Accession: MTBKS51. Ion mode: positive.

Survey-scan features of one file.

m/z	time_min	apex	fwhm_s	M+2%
282.279	15.93	3.3e1	4	-
670.562	15.94	1.2e2	8	-
483.453	15.94	1.2e2	9	-
357.258	15.94	1.1e2	21	-
409.347	15.94	9.1e1	23	-
397.329	15.94	7.1e1	3	-
367.304	15.94	5.8e1	11	-
513.516	15.94	5.4e1	7	-
716.532	15.94	5.0e1	4	-
472.357	15.94	4.8e1	5	-
666.673	15.94	4.8e1	7	-
586.490	15.95	1.4e2	12	-
545.465	15.95	1.3e2	8	-
656.548	15.95	1.1e2	4	-
497.467	15.95	9.1e1	3	-
408.354	15.95	6.8e1	3	-
484.481	15.95	6.7e1	4	-
567.454	15.95	6.2e1	5	-
533.364	15.95	5.2e1	6	-
584.491	15.96	1.2e2	17	-
473.373	15.96	1.1e2	4	-
641.528	15.96	9.2e1	6	-
457.343	15.96	8.7e1	7	-
140.996	15.96	7.4e1	21	-
424.359	15.97	1.4e2	7	-
421.345	15.97	1.2e2	33	-
568.564	15.97	1.2e2	3	-
466.414	15.97	1.2e2	7	-
511.484	15.97	1.0e2	6	-
616.468	15.97	9.9e1	12	-
469.438	15.97	8.4e1	4	-
511.400	15.97	8.0e1	6	-
650.645	15.97	7.9e1	4	-
431.334	15.97	7.2e1	18	-
389.289	15.97	4.1e1	6	-
1118.395	15.97	3.4e1	3	-
518.446	15.97	1.4e2	11	-
540.543	15.97	1.2e2	4	-
490.411	15.97	1.2e2	13	-
622.612	15.97	1.1e2	7	-
514.535	15.97	3.3e1	6	-
554.556	15.98	1.3e2	6	-
648.628	15.98	1.1e2	18	-
539.521	15.98	1.1e2	28	-
593.565	15.98	8.5e1	9	-
380.324	15.98	7.4e1	15	-
688.662	15.98	6.5e1	12	-
341.282	15.98	5.4e1	17	-
717.576	15.98	5.1e1	3	-
284.906	15.98	4.7e1	6	-
528.544	15.98	4.7e1	21	-
398.355	15.98	3.9e1	8	-
672.567	15.99	1.3e2	5	-
437.375	15.99	1.2e2	4	-
567.548	15.99	9.7e1	7	-
366.313	15.99	9.6e1	42	-
474.379	15.99	8.0e1	4	-
502.406	15.99	7.4e1	8	-
415.302	15.99	7.1e1	22	-
747.573	15.99	5.3e1	6	-
387.274	15.99	4.4e1	5	-
611.624	15.99	4.1e1	4	-
501.408	16.00	1.3e2	26	-
702.532	16.00	1.2e2	10	-
596.595	16.00	1.0e2	6	-
504.439	16.00	9.4e1	7	-
575.524	16.00	9.3e1	7	-
660.638	16.00	6.5e1	6	-
413.283	16.00	5.1e1	7	-
352.305	16.00	4.5e1	3	-
384.346	16.00	3.9e1	12	-
339.270	16.00	3.5e1	10	-
594.574	16.01	1.5e2	7	-
549.500	16.01	1.4e2	18	-
492.438	16.01	1.1e2	5	-
443.334	16.01	1.0e2	19	-
539.531	16.01	8.9e1	6	-
660.628	16.01	7.4e1	9	-
427.382	16.01	7.3e1	5	-
273.164	16.01	6.8e1	6	-
481.336	16.01	4.1e1	5	-
533.463	16.02	1.4e2	5	-
546.480	16.02	1.4e2	13	-
438.379	16.02	1.3e2	45	-
473.367	16.02	1.3e2	20	-
553.526	16.02	1.2e2	4	-
629.512	16.02	1.0e2	8	-
541.436	16.02	9.8e1	6	-
646.616	16.02	9.8e1	7	-
612.521	16.02	9.6e1	3	-
419.327	16.02	8.5e1	25	-
678.257	16.02	3.6e1	4	-
513.418	16.02	1.3e2	7	-
565.537	16.02	1.1e2	5	-
411.353	16.02	1.1e2	11	-
464.401	16.02	9.8e1	18	-
469.430	16.02	8.6e1	5	-
626.559	16.02	8.6e1	5	-
673.567	16.02	8.3e1	7	-
703.536	16.02	7.5e1	5	-
724.616	16.02	6.2e1	4	-
683.573	16.02	6.1e1	5	-
565.438	16.02	5.9e1	6	-
458.356	16.02	5.3e1	3	-
217.101	16.02	4.9e1	7	-
706.696	16.02	4.6e1	9	-
791.597	16.02	4.3e1	3	-
653.535	16.03	7.2e1	6	-
644.487	16.03	6.4e1	5	-
663.464	16.03	6.1e1	6	-
717.563	16.03	5.5e1	6	-
456.439	16.03	5.0e1	5	-
451.387	16.04	1.4e2	20	-
537.496	16.04	1.4e2	10	-
620.587	16.04	1.3e2	7	-
516.432	16.04	9.3e1	6	-
377.292	16.04	8.5e1	9	-
740.628	16.04	6.4e1	7	-
669.545	16.04	5.8e1	7	-
385.276	16.04	5.5e1	4	-
610.178	16.04	3.8e1	12	-
760.556	16.04	3.6e1	2	-
554.549	16.05	1.4e2	2	-
506.458	16.05	1.3e2	9	-
436.373	16.05	9.2e1	3	-
540.430	16.05	9.0e1	4	-
460.366	16.05	7.4e1	10	-
669.555	16.05	7.1e1	12	-
726.631	16.05	6.4e1	6	-
355.287	16.05	6.1e1	9	-
394.348	16.05	5.7e1	4	-
637.547	16.05	5.2e1	6	-
719.547	16.05	4.3e1	5	-
684.208	16.05	3.7e1	7	-
587.495	16.06	1.3e2	12	-
555.450	16.06	1.1e2	11	-
407.326	16.06	6.4e1	5	-
371.276	16.06	6.2e1	4	-
291.250	16.06	5.8e1	14	-
389.279	16.06	4.9e1	17	-
751.500	16.06	4.5e1	7	-
481.425	16.07	1.5e2	3	-
574.516	16.07	1.5e2	6	-
449.375	16.07	1.4e2	30	-
558.480	16.07	1.1e2	13	-
681.441	16.07	1.0e2	8	-
657.549	16.07	9.6e1	13	-
610.607	16.07	9.3e1	4	-
533.374	16.07	8.6e1	3	-
448.374	16.07	7.7e1	7	-
486.389	16.07	6.8e1	7	-
349.278	16.07	5.4e1	9	-
718.544	16.07	3.8e1	5	-
545.457	16.07	1.5e2	8	-
625.517	16.07	8.1e1	5	-
397.329	16.07	6.9e1	4	-
644.607	16.07	5.8e1	5	-
513.514	16.07	4.3e1	4	-
694.694	16.07	4.3e1	8	-
505.434	16.08	1.5e2	7	-
513.411	16.08	1.4e2	6	-
601.504	16.08	1.3e2	4	-
480.424	16.08	1.2e2	6	-
569.470	16.08	1.2e2	18	-
599.497	16.08	1.1e2	10	-
647.580	16.08	8.9e1	3	-
363.276	16.08	8.9e1	4	-
313.236	16.08	6.2e1	8	-
407.334	16.08	6.2e1	10	-
660.500	16.08	5.7e1	5	-
495.453	16.09	1.3e2	15	-
568.569	16.09	1.2e2	8	-
672.570	16.09	1.1e2	5	-
646.609	16.09	1.1e2	13	-
597.498	16.09	1.0e2	5	-
391.287	16.09	9.8e1	16	-
544.472	16.09	9.6e1	7	-
596.605	16.09	8.0e1	3	-
640.554	16.09	7.8e1	4	-
488.402	16.09	7.4e1	4	-
368.301	16.09	5.2e1	7	-
375.270	16.09	4.6e1	4	-
527.519	16.09	4.3e1	3	-
428.400	16.09	4.0e1	7	-
417.316	16.09	3.8e1	3	-
580.562	16.10	1.6e2	13	-
534.487	16.10	1.5e2	6	-
438.381	16.10	1.4e2	8	-
443.333	16.10	1.1e2	5	-
684.585	16.10	1.0e2	11	-
436.366	16.10	9.9e1	5	-
457.344	16.10	9.7e1	4	-
648.618	16.10	9.3e1	4	-
353.286	16.10	7.8e1	39	-
624.636	16.10	7.3e1	7	-
408.359	16.10	6.9e1	8	-
434.361	16.10	5.6e1	3	-
444.338	16.10	5.6e1	14	-
383.321	16.10	4.6e1	3	-
547.479	16.11	1.5e2	10	-
453.400	16.11	1.3e2	12	-
466.416	16.11	1.1e2	5	-
636.623	16.11	1.1e2	7	-
700.574	16.11	9.5e1	3	-
380.319	16.11	9.4e1	24	-
678.652	16.11	6.5e1	4	-
633.605	16.11	6.2e1	4	-
493.439	16.12	1.5e2	28	-
508.474	16.12	1.4e2	19	-
587.485	16.12	1.4e2	4	-
556.445	16.12	1.3e2	3	-
426.386	16.12	1.2e2	6	-
628.530	16.12	1.2e2	8	-
553.417	16.12	1.2e2	5	-
602.548	16.12	1.2e2	14	-
427.382	16.12	9.7e1	3	-
478.412	16.12	9.7e1	5	-
596.602	16.12	8.8e1	9	-
567.555	16.12	8.6e1	14	-
631.499	16.12	8.1e1	6	-
483.367	16.12	7.0e1	7	-
747.572	16.12	6.5e1	4	-
389.283	16.12	5.4e1	9	-
704.685	16.12	4.9e1	6	-
405.326	16.12	4.2e1	8	-
658.511	16.13	1.4e2	9	-
523.488	16.13	1.3e2	8	-
437.372	16.13	1.3e2	24	-
585.478	16.13	1.2e2	4	-
511.487	16.13	1.0e2	27	-
478.418	16.13	1.0e2	15	-
567.462	16.13	8.3e1	5	-
273.168	16.13	7.2e1	6	-
667.538	16.13	6.8e1	4	-
338.338	16.13	5.8e1	21	-
834.614	16.13	4.1e1	10	-
402.284	16.13	4.0e1	3	-
678.245	16.13	3.9e1	8	-
625.641	16.13	3.4e1	8	-
616.571	16.13	1.0e2	12	-
648.630	16.13	9.0e1	4	-
409.348	16.13	8.6e1	26	-
483.455	16.13	8.5e1	9	-
676.665	16.13	7.8e1	4	-
474.380	16.13	6.5e1	3	-
371.284	16.13	6.4e1	7	-
442.403	16.13	6.1e1	5	-
689.527	16.13	5.3e1	13	-
413.282	16.13	3.9e1	5	-
358.261	16.13	3.6e1	5	-
642.546	16.14	1.1e2	8	-
582.579	16.14	9.8e1	6	-
457.353	16.14	9.7e1	8	-
626.541	16.14	9.5e1	8	-
605.482	16.14	9.4e1	5	-
630.579	16.14	8.9e1	4	-
610.618	16.14	8.8e1	6	-
502.412	16.14	8.2e1	11	-
644.596	16.14	7.8e1	6	-
351.267	16.14	4.1e1	5	-
606.580	16.15	1.5e2	19	-
508.465	16.15	1.4e2	8	-
620.601	16.15	1.3e2	5	-
425.366	16.15	1.1e2	21	-
551.521	16.15	1.0e2	4	-
377.292	16.15	9.4e1	3	-
553.543	16.15	9.4e1	5	-
471.366	16.15	8.7e1	5	-
726.615	16.15	7.3e1	3	-
143.960	16.15	6.2e1	17	-
690.678	16.15	5.5e1	5	-
420.344	16.15	4.6e1	11	-
804.604	16.15	4.3e1	3	-
745.589	16.15	4.0e1	4	-
432.348	16.15	3.6e1	5	-
593.535	16.16	1.4e2	4	-
490.420	16.16	1.1e2	9	-
411.351	16.16	1.0e2	5	-
662.638	16.16	9.6e1	7	-
539.528	16.16	9.0e1	11	-
600.466	16.16	9.0e1	4	-
616.461	16.16	8.4e1	9	-
462.384	16.16	8.2e1	8	-
687.553	16.16	6.9e1	7	-
284.907	16.16	3.8e1	12	-
594.581	16.17	1.4e2	7	-
481.437	16.17	1.2e2	9	-
476.399	16.17	9.0e1	19	-
412.366	16.17	6.1e1	3	-
661.639	16.17	5.0e1	6	-
743.612	16.17	4.0e1	9	-
702.684	16.17	3.7e1	5	-
632.595	16.18	1.3e2	19	-
549.498	16.18	1.3e2	5	-
584.489	16.18	1.1e2	4	-
558.475	16.18	1.0e2	7	-
568.471	16.18	9.9e1	10	-
698.594	16.18	7.9e1	6	-
652.662	16.18	6.1e1	7	-
588.535	16.18	1.5e2	33	-
601.496	16.18	1.4e2	3	-
577.524	16.18	1.3e2	3	-
443.332	16.18	1.0e2	7	-
397.332	16.18	7.7e1	10	-
426.387	16.18	7.5e1	3	-
660.486	16.18	6.5e1	5	-
284.289	16.18	5.7e1	5	-
556.564	16.18	4.7e1	5	-
693.607	16.18	3.4e1	6	-
615.497	16.19	1.4e2	6	-
459.353	16.19	1.4e2	29	-
436.373	16.19	1.1e2	15	-
554.445	16.19	7.7e1	4	-
638.657	16.19	6.9e1	5	-
713.609	16.19	6.0e1	4	-
790.595	16.19	5.5e1	6	-
696.578	16.19	5.4e1	4	-
674.482	16.19	4.7e1	5	-
369.311	16.19	3.9e1	7	-
215.122	16.19	3.2e1	6	-
603.519	16.20	1.3e2	12	-
554.559	16.20	1.1e2	8	-
640.557	16.20	9.5e1	4	-
553.439	16.20	9.3e1	8	-
641.525	16.20	8.2e1	6	-
427.383	16.20	7.4e1	8	-
712.618	16.20	7.2e1	5	-
472.370	16.20	5.8e1	15	-
704.688	16.20	5.1e1	5	-
423.354	16.21	1.6e2	38	-
532.462	16.21	1.3e2	4	-
504.432	16.21	1.1e2	31	-
699.588	16.21	7.4e1	5	-
273.165	16.21	7.3e1	12	-
355.292	16.21	7.2e1	18	-
313.232	16.21	7.1e1	9	-
587.494	16.22	1.5e2	6	-
560.496	16.22	1.3e2	8	-
541.448	16.22	1.2e2	12	-
598.495	16.22	1.1e2	8	-
490.411	16.22	1.0e2	5	-
728.619	16.22	5.6e1	4	-
381.314	16.22	5.1e1	7	-
537.397	16.22	4.5e1	4	-
760.574	16.22	4.3e1	3	-
597.607	16.22	3.8e1	6	-
534.492	16.23	1.4e2	4	-
618.578	16.23	1.3e2	26	-
648.618	16.23	1.3e2	7	-
575.510	16.23	1.2e2	6	-
746.564	16.23	8.2e1	16	-
662.652	16.23	7.8e1	5	-
500.399	16.23	7.5e1	4	-
682.601	16.23	6.8e1	7	-
319.294	16.23	6.6e1	6	-
371.275	16.23	5.6e1	7	-
666.565	16.23	5.3e1	5	-
322.293	16.23	4.1e1	9	-
533.468	16.24	1.4e2	8	-
603.527	16.24	1.4e2	2	-
424.369	16.24	1.3e2	7	-
506.449	16.24	1.2e2	14	-
512.404	16.24	1.2e2	4	-
656.560	16.24	1.1e2	7	-
622.616	16.24	9.3e1	4	-
633.576	16.24	8.1e1	4	-
146.981	16.24	7.4e1	73	-
446.343	16.24	6.7e1	5	-
690.684	16.24	6.0e1	8	-
688.516	16.24	5.8e1	6	-
725.612	16.24	5.3e1	8	-
352.303	16.24	4.9e1	4	-
341.278	16.24	4.2e1	2	-
112.087	16.24	3.3e1	3	-
441.371	16.24	1.4e2	5	-
492.434	16.24	1.1e2	12	-
450.386	16.24	9.8e1	29	-
731.562	16.24	5.0e1	5	-
395.337	16.24	5.0e1	10	-
751.533	16.24	3.6e1	3	-
530.444	16.25	1.2e2	7	-
569.478	16.25	1.1e2	4	-
685.576	16.25	9.4e1	3	-
544.455	16.25	8.8e1	4	-
650.641	16.25	8.7e1	4	-
698.607	16.25	8.6e1	17	-
457.348	16.25	8.4e1	8	-
727.586	16.25	5.0e1	3	-
456.433	16.25	4.7e1	8	-
186.979	16.25	3.9e1	8	-
416.308	16.25	3.3e1	6	-
559.464	16.26	1.5e2	7	-
615.502	16.26	1.5e2	4	-
586.484	16.26	1.5e2	18	-
473.371	16.26	1.2e2	3	-
568.565	16.26	1.2e2	9	-
657.539	16.26	1.1e2	5	-
448.374	16.26	8.5e1	14	-
434.353	16.26	6.9e1	10	-
103.957	16.26	5.0e1	69	-
